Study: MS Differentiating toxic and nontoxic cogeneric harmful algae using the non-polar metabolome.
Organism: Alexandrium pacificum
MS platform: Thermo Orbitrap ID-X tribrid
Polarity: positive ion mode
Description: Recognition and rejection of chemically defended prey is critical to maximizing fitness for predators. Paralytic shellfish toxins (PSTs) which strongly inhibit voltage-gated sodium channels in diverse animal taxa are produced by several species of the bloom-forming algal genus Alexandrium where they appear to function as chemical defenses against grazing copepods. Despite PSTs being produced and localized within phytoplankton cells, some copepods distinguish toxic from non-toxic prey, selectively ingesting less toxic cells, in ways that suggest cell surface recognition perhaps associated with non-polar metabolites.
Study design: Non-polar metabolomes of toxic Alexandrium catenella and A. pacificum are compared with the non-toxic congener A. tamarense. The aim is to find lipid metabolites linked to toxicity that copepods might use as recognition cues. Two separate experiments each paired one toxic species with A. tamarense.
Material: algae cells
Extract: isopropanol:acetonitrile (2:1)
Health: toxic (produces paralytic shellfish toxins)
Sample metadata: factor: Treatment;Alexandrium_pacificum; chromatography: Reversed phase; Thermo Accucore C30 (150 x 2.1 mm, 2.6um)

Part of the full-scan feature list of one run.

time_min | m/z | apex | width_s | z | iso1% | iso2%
8.65 | 688.603 | 3.9e5 | 4 | 1 | 55 | -
8.66 | 980.900 | 1.5e6 | 4 | 1 | 78 | 23
8.66 | 955.772 | 1.4e6 | 6 | 1 | 64 | 25
8.66 | 889.762 | 1.3e6 | 5 | 1 | 60 | 20
8.66 | 1078.895 | 1.0e6 | 5 | 1 | 86 | 34
8.66 | 1034.911 | 9.0e5 | 5 | 1 | 86 | 31
8.66 | 1021.899 | 8.1e5 | 6 | 1 | 40 | -
8.66 | 1000.833 | 7.9e5 | 4 | 1 | 65 | -
8.67 | 800.750 | 3.8e5 | 6 | 1 | 77 | -
8.67 | 1737.497 | 3.7e5 | 3 | 1 | 73 | 25
8.68 | 836.770 | 2.9e6 | 4 | 1 | 49 | 11
8.68 | 954.885 | 2.0e6 | 4 | 1 | 62 | 25
8.68 | 1781.554 | 1.1e6 | 4 | 1 | 144 | 93
8.68 | 969.904 | 8.9e5 | 5 | - | - | -
8.68 | 1040.885 | 6.2e5 | 9 | - | - | -
8.68 | 1786.509 | 5.4e5 | 4 | 1 | 100 | -
8.68 | 1731.538 | 4.6e5 | 4 | 1 | 140 | 97
8.68 | 1756.541 | 4.5e5 | 4 | 1 | 56 | -
8.68 | 978.849 | 4.2e5 | 5 | 1 | 74 | -
8.69 | 880.745 | 3.4e6 | 7 | - | - | -
8.69 | 1020.895 | 1.4e6 | 5 | - | - | -
8.69 | 953.836 | 1.2e6 | 4 | 1 | 37 | -
8.69 | 1120.940 | 9.4e5 | 10 | - | - | -
8.69 | 1831.569 | 9.2e5 | 4 | 1 | 109 | 61
8.69 | 810.755 | 8.9e5 | 5 | 1 | 48 | -
8.69 | 945.731 | 6.6e5 | 5 | 1 | 53 | 46
8.69 | 930.848 | 5.6e5 | 4 | 1 | 69 | -
8.69 | 979.772 | 4.6e5 | 4 | 1 | 83 | -
8.69 | 1066.901 | 4.4e5 | 16 | - | - | -
8.70 | 980.864 | 4.7e5 | 3 | 1 | 72 | -
8.72 | 820.812 | 4.6e5 | 7 | 1 | 55 | -
8.72 | 907.917 | 4.0e5 | 4 | 1 | 47 | -
8.72 | 903.742 | 3.7e5 | 4 | 1 | 60 | -
8.72 | 754.729 | 9.0e5 | 4 | 1 | 59 | -
8.73 | 1028.863 | 3.7e5 | 3 | 1 | 72 | 22
8.74 | 1007.804 | 1.8e6 | 4 | 1 | 72 | 34
8.74 | 1072.927 | 1.1e6 | 4 | 1 | 80 | 31
8.74 | 1086.942 | 8.4e5 | 4 | 1 | 70 | 31
8.74 | 1030.880 | 4.1e5 | 4 | 1 | 73 | -
8.75 | 856.775 | 3.0e6 | 5 | 1 | 68 | 21
8.75 | 981.788 | 1.7e6 | 4 | 1 | 68 | 26
8.75 | 808.776 | 7.4e5 | 5 | 1 | 63 | 15
8.75 | 926.854 | 4.8e5 | 4 | 1 | 52 | -
8.75 | 414.270 | 3.7e5 | 8 | - | - | -
8.76 | 1046.911 | 1.3e6 | 5 | 1 | 80 | 25
8.76 | 1123.888 | 9.5e5 | 12 | 1 | 87 | -
8.76 | 861.731 | 5.5e5 | 4 | 1 | 59 | 22
8.77 | 700.628 | 1.5e6 | 2 | 1 | 37 | -
8.77 | 1060.927 | 8.9e5 | 4 | 1 | 101 | 43
8.77 | 301.141 | 4.9e5 | 8 | - | - | -
8.77 | 1016.885 | 3.9e5 | 3 | 1 | 46 | -
8.78 | 1118.932 | 3.5e6 | 15 | 1 | 74 | -
8.78 | 1194.964 | 1.5e6 | 15 | 1 | 79 | 30
8.78 | 1026.849 | 1.3e6 | 4 | 1 | 78 | -
8.78 | 1173.903 | 1.0e6 | 9 | - | - | -
8.78 | 1121.951 | 7.1e5 | 4 | - | - | -
8.78 | 1150.907 | 6.8e5 | 8 | - | - | -
8.78 | 806.760 | 5.4e5 | 5 | 1 | 70 | -
8.78 | 1070.932 | 5.0e5 | 5 | 1 | 92 | -
8.78 | 1229.042 | 4.1e5 | 7 | 1 | 74 | 36
8.78 | 1047.856 | 4.0e5 | 7 | 1 | 88 | 24
8.78 | 1215.026 | 3.9e5 | 8 | 1 | 101 | 52
8.79 | 1144.948 | 2.5e6 | 14 | 1 | 85 | 32
8.79 | 369.352 | 1.8e6 | 4 | 1 | 36 | -
8.79 | 1189.010 | 5.5e5 | 10 | 1 | 87 | 32
8.79 | 226.951 | 4.3e5 | 10 | - | - | -
8.80 | 910.823 | 1.9e6 | 4 | 1 | 68 | -
8.80 | 1416.159 | 1.3e6 | 4 | 1 | 88 | 60
8.80 | 1042.901 | 1.2e6 | 8 | 1 | 74 | -
8.80 | 719.574 | 1.0e6 | 4 | 1 | 55 | 12
8.80 | 860.807 | 5.4e5 | 6 | 1 | 79 | 21
8.80 | 780.744 | 4.0e5 | 4 | 1 | 58 | -
8.81 | 413.266 | 1.3e6 | 10 | - | - | -
8.81 | 1174.907 | 7.6e5 | 10 | - | - | -
8.81 | 1239.026 | 5.0e5 | 9 | 1 | 95 | -
8.81 | 1253.042 | 3.8e5 | 7 | 1 | 119 | -
8.82 | 1000.833 | 2.1e6 | 4 | 1 | 79 | -
8.83 | 1149.903 | 7.3e5 | 8 | - | - | -
8.84 | 926.817 | 2.9e6 | 4 | 1 | 63 | 16
8.84 | 905.757 | 7.2e5 | 3 | 1 | 71 | -
8.84 | 984.896 | 5.6e5 | 4 | 1 | 74 | 19
8.84 | 970.880 | 7.2e5 | 4 | 1 | 70 | 24
8.85 | 918.849 | 3.9e5 | 6 | 1 | 70 | -
8.86 | 904.833 | 2.1e6 | 4 | 1 | 67 | 11
8.86 | 1735.569 | 1.4e6 | 3 | 1 | 95 | 57
8.86 | 887.746 | 1.4e6 | 6 | 1 | 57 | 28
8.86 | 908.807 | 9.3e5 | 5 | 1 | 43 | -
8.86 | 1740.524 | 5.7e5 | 4 | 1 | 91 | 53
8.87 | 879.811 | 3.5e6 | 4 | 1 | 15 | -
8.87 | 1714.509 | 1.4e6 | 4 | 1 | 119 | 70
8.87 | 966.885 | 8.4e5 | 6 | - | - | -
8.87 | 903.812 | 7.8e5 | 4 | 1 | 42 | -
8.87 | 932.864 | 7.2e5 | 4 | 1 | 48 | -
8.87 | 892.833 | 6.2e5 | 6 | 1 | 70 | -
8.87 | 173.449 | 5.2e5 | 2 | - | - | -
8.88 | 1688.494 | 1.7e6 | 4 | 1 | 131 | 79
8.88 | 952.869 | 1.4e6 | 5 | 1 | 70 | 28
8.88 | 906.849 | 1.4e6 | 4 | 1 | 57 | -
8.88 | 577.519 | 1.2e6 | 4 | 1 | 37 | -
8.88 | 1715.544 | 7.9e5 | 4 | 1 | 147 | 90
8.88 | 1293.877 | 5.5e5 | 4 | 1 | 101 | 44
8.88 | 923.729 | 5.2e5 | 6 | - | - | -
8.88 | 924.732 | 4.9e5 | 6 | - | - | -
8.88 | 871.715 | 4.9e5 | 7 | - | - | -
8.88 | 1241.063 | 4.5e5 | 4 | 1 | 84 | -
8.88 | 838.735 | 4.1e5 | 4 | - | - | -
8.88 | 1720.499 | 4.0e5 | 3 | 1 | 165 | 75
8.88 | 1741.560 | 3.9e5 | 3 | 1 | 155 | -
8.89 | 1657.522 | 1.5e6 | 4 | 1 | 140 | 79
8.89 | 778.765 | 1.0e6 | 7 | 1 | 59 | 18
8.89 | 848.844 | 8.4e5 | 6 | 1 | 65 | -
8.89 | 967.888 | 8.2e5 | 4 | 1 | 34 | -
8.89 | 551.503 | 7.7e5 | 4 | 1 | 36 | -
8.89 | 902.854 | 7.0e5 | 4 | 1 | 72 | -
8.89 | 173.448 | 5.9e5 | 6 | - | - | -
8.89 | 862.859 | 5.1e5 | 7 | 1 | 61 | -
8.89 | 1665.528 | 4.3e5 | 4 | 1 | 108 | 61
8.90 | 1662.478 | 7.1e5 | 4 | 1 | 114 | 51
8.90 | 1052.864 | 4.5e5 | 3 | 1 | 67 | -
8.91 | 916.869 | 5.2e5 | 5 | 1 | 50 | -
8.91 | 837.731 | 4.1e5 | 7 | - | - | -
8.91 | 938.817 | 3.9e5 | 3 | 1 | 46 | -
8.92 | 908.864 | 3.2e6 | 4 | 1 | 52 | 21
8.92 | 902.817 | 2.0e6 | 8 | 1 | 58 | 11
8.92 | 962.854 | 1.4e6 | 4 | 1 | 84 | 21
8.92 | 1096.948 | 9.8e5 | 5 | 1 | 67 | 26
8.92 | 1069.920 | 9.0e5 | 17 | - | - | -
8.92 | 956.901 | 8.0e5 | 4 | 1 | 69 | 18
8.92 | 1497.355 | 5.1e5 | 3 | 1 | 100 | 57
8.92 | 1502.310 | 4.3e5 | 3 | 1 | 80 | 52
8.93 | 829.726 | 2.5e6 | 5 | 1 | 61 | 14
8.93 | 1006.916 | 1.3e6 | 4 | 1 | 72 | 27
8.93 | 970.916 | 5.8e5 | 4 | 1 | 77 | 32
8.93 | 891.778 | 5.4e5 | 4 | 1 | 60 | -
8.94 | 1311.172 | 1.1e6 | 3 | 1 | 99 | 59
8.94 | 1026.849 | 1.1e6 | 4 | 1 | 81 | 37
8.94 | 664.603 | 1.1e6 | 4 | 1 | 56 | 11
8.94 | 941.793 | 1.0e6 | 4 | 1 | 66 | 20
8.94 | 1020.932 | 9.4e5 | 4 | 1 | 79 | 19
8.95 | 1002.849 | 2.2e6 | 5 | 1 | 62 | 24
8.96 | 1125.903 | 1.4e6 | 7 | 1 | 79 | 32
8.96 | 1191.026 | 7.3e5 | 8 | 1 | 87 | 39
8.96 | 1205.042 | 6.0e5 | 7 | 1 | 67 | 39
8.96 | 830.796 | 4.8e5 | 4 | 1 | 56 | 20
8.97 | 926.817 | 3.0e6 | 4 | 1 | 63 | 24
8.97 | 1172.970 | 2.3e6 | 8 | 1 | 28 | -
8.97 | 978.864 | 9.1e5 | 4 | 1 | 68 | 28
8.97 | 1255.057 | 7.2e5 | 7 | 1 | 91 | 41
8.97 | 931.773 | 4.8e5 | 4 | 1 | 66 | -
8.98 | 1068.917 | 1.0e6 | 22 | - | - | -
8.99 | 1175.919 | 2.1e6 | 7 | 1 | 76 | -
8.99 | 1241.042 | 8.8e5 | 8 | 1 | 88 | 43
8.99 | 1020.917 | 4.5e5 | 6 | 1 | 76 | 27
9.00 | 804.781 | 1.9e6 | 4 | 1 | 59 | 17
9.00 | 874.859 | 1.4e6 | 4 | 1 | 60 | 18
9.00 | 809.736 | 6.9e5 | 4 | 1 | 57 | 18
9.01 | 888.874 | 9.9e5 | 6 | 1 | 60 | 19
9.01 | 879.800 | 4.3e5 | 4 | 1 | 33 | -
9.01 | 1100.891 | 4.0e5 | 14 | - | - | -
9.03 | 1156.927 | 2.3e6 | 4 | 1 | 80 | 31
9.03 | 742.650 | 7.6e5 | 5 | 1 | 56 | 15
9.04 | 413.266 | 1.8e6 | 29 | - | - | -
9.04 | 1281.073 | 4.5e5 | 11 | - | - | -
9.04 | 1217.042 | 4.5e5 | 11 | 1 | 101 | -
9.05 | 1151.919 | 9.1e5 | 10 | 1 | 74 | -
9.05 | 884.807 | 8.9e5 | 4 | 1 | 69 | -
9.05 | 1267.057 | 5.4e5 | 11 | 1 | 93 | -
9.07 | 1202.938 | 1.1e6 | 11 | 1 | 37 | 11
9.07 | 1099.888 | 5.1e5 | 11 | - | - | -
9.07 | 938.854 | 4.7e5 | 6 | 1 | 56 | 18
9.07 | 1094.932 | 1.5e6 | 15 | 1 | 73 | -
9.07 | 1148.971 | 8.2e5 | 8 | - | - | -
9.07 | 1062.943 | 6.4e5 | 5 | 1 | 76 | 34
9.07 | 1282.076 | 4.3e5 | 10 | 1 | 54 | -
9.07 | 1231.057 | 3.8e5 | 9 | - | - | -
9.08 | 1028.864 | 3.1e6 | 4 | 1 | 75 | 29
9.08 | 1146.963 | 2.8e6 | 10 | - | - | -
9.08 | 983.804 | 1.3e6 | 5 | 1 | 69 | 22
9.08 | 928.833 | 1.1e6 | 4 | 1 | 62 | 21
9.08 | 1048.927 | 8.2e5 | 4 | 1 | 79 | 26
9.08 | 917.793 | 5.8e5 | 4 | 1 | 62 | 28
9.08 | 982.916 | 5.5e5 | 5 | 1 | 70 | 33
9.08 | 981.858 | 4.5e5 | 5 | 1 | 24 | -
9.09 | 912.838 | 3.1e6 | 4 | 1 | 65 | 23
9.09 | 864.802 | 1.0e6 | 5 | 1 | 61 | 20
9.09 | 1584.218 | 5.2e5 | 4 | 1 | 83 | 53
9.10 | 907.773 | 3.2e6 | 5 | 1 | 67 | 22
9.10 | 972.895 | 3.2e6 | 4 | 1 | 73 | 25
9.10 | 1036.927 | 2.6e6 | 4 | 1 | 83 | 27
9.10 | 986.911 | 2.4e6 | 4 | 1 | 66 | 25
9.10 | 930.849 | 6.0e5 | 4 | 1 | 72 | -
9.11 | 1022.911 | 3.3e6 | 4 | 1 | 70 | 35
9.11 | 1147.967 | 2.2e6 | 11 | - | - | -
9.11 | 996.932 | 4.0e5 | 4 | 1 | 83 | 28
9.12 | 1201.934 | 1.2e6 | 12 | - | - | -
9.12 | 808.776 | 1.2e6 | 4 | 1 | 61 | 13
9.12 | 1158.958 | 6.1e5 | 4 | 1 | 91 | 30
9.12 | 1072.947 | 5.8e5 | 6 | 1 | 90 | -
9.12 | 1227.950 | 5.0e5 | 11 | - | - | -
9.13 | 1172.979 | 2.1e6 | 11 | 1 | 90 | 34
